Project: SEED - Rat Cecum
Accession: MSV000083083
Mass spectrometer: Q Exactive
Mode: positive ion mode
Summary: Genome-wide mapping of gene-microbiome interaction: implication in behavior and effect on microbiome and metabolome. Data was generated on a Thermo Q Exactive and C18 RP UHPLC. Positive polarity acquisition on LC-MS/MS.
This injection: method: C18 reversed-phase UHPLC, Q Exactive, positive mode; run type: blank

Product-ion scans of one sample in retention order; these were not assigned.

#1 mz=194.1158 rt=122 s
#m/z (Th)	Relative intensity %
194.117	100
135.044	49
58.066	15
71.952	10
130.989	5
112.978	4
111.968	4
136.047	3

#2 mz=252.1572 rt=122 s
#m/z (Th)	Relative intensity %
252.157	100
206.775	5
102.966	5
176.046	5
54.976	4

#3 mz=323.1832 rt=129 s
#m/z (Th)	Relative intensity %
323.184	100
260.782	8
141.855	7
270.023	7
115.975	7

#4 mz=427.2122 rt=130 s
#m/z (Th)	Relative intensity %
427.207	100
239.947	24
260.853	20

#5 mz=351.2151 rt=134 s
#m/z (Th)	Relative intensity %
351.214	100
333.202	6
206.838	6
101.060	6
60.004	5

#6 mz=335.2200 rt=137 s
#m/z (Th)	Relative intensity %
335.220	100
117.025	3
63.897	3
160.114	3
164.792	3

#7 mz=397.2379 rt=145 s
#m/z (Th)	Relative intensity %
397.238	100
379.313	62
379.229	38
69.045	10
88.941	5
84.094	5
67.058	4

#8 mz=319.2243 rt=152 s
#m/z (Th)	Relative intensity %
319.222	100
272.854	3
109.101	3
95.085	2
57.070	2
149.023	2
81.070	2
278.225	2
80.041	1

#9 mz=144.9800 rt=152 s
#m/z (Th)	Relative intensity %
121.966	100
62.929	20
103.955	13

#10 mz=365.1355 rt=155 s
#m/z (Th)	Relative intensity %
365.135	100
343.155	6
313.109	4
275.784	4
64.906	3

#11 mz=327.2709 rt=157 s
#m/z (Th)	Relative intensity %
95.016	100
77.005	23
327.271	21

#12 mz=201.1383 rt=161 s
#m/z (Th)	Relative intensity %
201.138	100
131.975	1

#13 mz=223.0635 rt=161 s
#m/z (Th)	Relative intensity %
223.062	100
69.070	84
50.973	62

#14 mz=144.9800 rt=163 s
#m/z (Th)	Relative intensity %
121.966	100
62.929	19
103.955	13

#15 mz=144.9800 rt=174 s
#m/z (Th)	Relative intensity %
121.966	100
62.929	19
103.955	14

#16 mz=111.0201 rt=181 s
#m/z (Th)	Relative intensity %
70.065	100
87.004	15

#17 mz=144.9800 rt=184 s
#m/z (Th)	Relative intensity %
121.966	100
62.929	20
103.956	12

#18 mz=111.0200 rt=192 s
#m/z (Th)	Relative intensity %
70.065	100
87.004	17

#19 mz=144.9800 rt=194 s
#m/z (Th)	Relative intensity %
121.966	100
62.929	19
103.955	11

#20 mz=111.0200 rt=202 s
#m/z (Th)	Relative intensity %
70.065	100
68.210	22
89.191	21
58.729	20
51.764	20
59.719	19

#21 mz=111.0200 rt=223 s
#m/z (Th)	Relative intensity %
70.065	100
78.098	22
81.117	21

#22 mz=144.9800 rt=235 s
#m/z (Th)	Relative intensity %
121.966	100
62.929	18
103.955	12
144.982	4

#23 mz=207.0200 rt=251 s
#m/z (Th)	Relative intensity %
115.964	100
133.975	28
184.002	6
148.112	4

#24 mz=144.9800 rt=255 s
#m/z (Th)	Relative intensity %
121.966	100
62.929	22
103.956	13

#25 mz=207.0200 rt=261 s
#m/z (Th)	Relative intensity %
115.964	100
133.975	35
184.001	13
165.991	4

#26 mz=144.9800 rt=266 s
#m/z (Th)	Relative intensity %
121.966	100
62.929	21
103.956	12

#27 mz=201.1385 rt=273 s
#m/z (Th)	Relative intensity %
201.138	100
134.969	2
92.184	2
84.137	2
118.799	2
167.738	2

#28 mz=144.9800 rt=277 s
#m/z (Th)	Relative intensity %
121.966	100
62.929	20
103.956	13
144.982	4

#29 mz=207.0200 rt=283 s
#m/z (Th)	Relative intensity %
115.964	100
133.975	27
184.001	6
165.990	6
156.991	6
148.113	4

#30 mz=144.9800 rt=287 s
#m/z (Th)	Relative intensity %
121.966	100
62.929	17
103.955	14

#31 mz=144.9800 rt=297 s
#m/z (Th)	Relative intensity %
121.966	100
62.929	19
103.955	12

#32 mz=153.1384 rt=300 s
#m/z (Th)	Relative intensity %
153.138	100
87.977	11

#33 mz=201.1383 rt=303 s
#m/z (Th)	Relative intensity %
201.138	100
186.114	2
172.098	2
125.891	1

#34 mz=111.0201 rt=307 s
#m/z (Th)	Relative intensity %
70.065	100
92.092	48
76.910	44
107.090	40

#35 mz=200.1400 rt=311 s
#m/z (Th)	Relative intensity %
200.143	100
90.976	40
74.096	6
123.035	3

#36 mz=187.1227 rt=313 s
#m/z (Th)	Relative intensity %
187.122	100
122.965	4
103.078	3
88.022	3
57.075	2
56.896	2

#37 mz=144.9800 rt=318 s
#m/z (Th)	Relative intensity %
121.966	100
62.929	20
103.955	13

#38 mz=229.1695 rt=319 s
#m/z (Th)	Relative intensity %
229.170	100
64.038	5
59.900	5

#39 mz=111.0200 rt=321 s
#m/z (Th)	Relative intensity %
70.065	100
68.927	11
60.059	10

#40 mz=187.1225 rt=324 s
#m/z (Th)	Relative intensity %
187.122	100
88.021	4
122.964	3
123.964	2
121.965	2

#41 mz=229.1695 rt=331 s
#m/z (Th)	Relative intensity %
229.170	100
133.990	5
81.032	5
218.175	5
51.918	4

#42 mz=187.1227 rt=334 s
#m/z (Th)	Relative intensity %
187.122	100
123.964	4
88.022	3
53.014	2

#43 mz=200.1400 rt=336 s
#m/z (Th)	Relative intensity %
200.143	100
90.976	40
74.096	5
50.051	3

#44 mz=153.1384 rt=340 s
#m/z (Th)	Relative intensity %
153.138	100
87.977	14

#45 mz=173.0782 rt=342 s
#m/z (Th)	Relative intensity %
173.078	100
132.081	2

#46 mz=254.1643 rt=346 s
#m/z (Th)	Relative intensity %
254.165	100
239.142	11
87.977	5
105.852	3
155.194	2
59.963	2

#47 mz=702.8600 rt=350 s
#m/z (Th)	Relative intensity %
226.951	100
158.964	57
90.977	50
362.927	11

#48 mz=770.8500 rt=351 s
#m/z (Th)	Relative intensity %
226.952	100
158.964	67
90.977	57
362.926	15

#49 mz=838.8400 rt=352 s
#m/z (Th)	Relative intensity %
226.951	100
158.964	75
90.977	42
362.926	17
226.972	4
430.912	4

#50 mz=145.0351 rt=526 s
#m/z (Th)	Relative intensity %
122.019	100
121.966	11
84.960	10
97.007	9

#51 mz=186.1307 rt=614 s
#m/z (Th)	Relative intensity %
163.115	100
79.021	62
61.011	53
93.037	49
122.964	45
95.016	23
145.104	22
88.022	22
186.128	19
120.965	14

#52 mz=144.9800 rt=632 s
#m/z (Th)	Relative intensity %
121.966	100
62.929	20
103.955	13

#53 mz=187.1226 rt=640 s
#m/z (Th)	Relative intensity %
187.123	100
88.022	14
122.964	10
83.085	2

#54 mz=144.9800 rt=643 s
#m/z (Th)	Relative intensity %
121.966	100
62.929	20
103.956	13

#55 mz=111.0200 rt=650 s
#m/z (Th)	Relative intensity %
70.066	100
82.066	23
107.938	19

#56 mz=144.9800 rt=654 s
#m/z (Th)	Relative intensity %
121.966	100
62.929	19
103.955	12
144.982	4

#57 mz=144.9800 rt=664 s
#m/z (Th)	Relative intensity %
121.966	100
62.929	21
103.956	11

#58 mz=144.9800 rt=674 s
#m/z (Th)	Relative intensity %
121.966	100
62.929	20
103.955	11

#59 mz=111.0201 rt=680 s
#m/z (Th)	Relative intensity %
70.066	100
88.004	47
87.004	42
68.029	28

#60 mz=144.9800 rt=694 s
#m/z (Th)	Relative intensity %
121.966	100
62.929	18
103.956	13

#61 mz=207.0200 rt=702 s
#m/z (Th)	Relative intensity %
115.964	100
133.975	37
184.001	11

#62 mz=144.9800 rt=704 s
#m/z (Th)	Relative intensity %
121.966	100
62.929	18
103.956	12
144.982	6

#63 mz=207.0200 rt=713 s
#m/z (Th)	Relative intensity %
115.964	100
133.975	31
184.002	7
165.991	5

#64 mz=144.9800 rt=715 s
#m/z (Th)	Relative intensity %
121.966	100
62.929	17
103.955	10
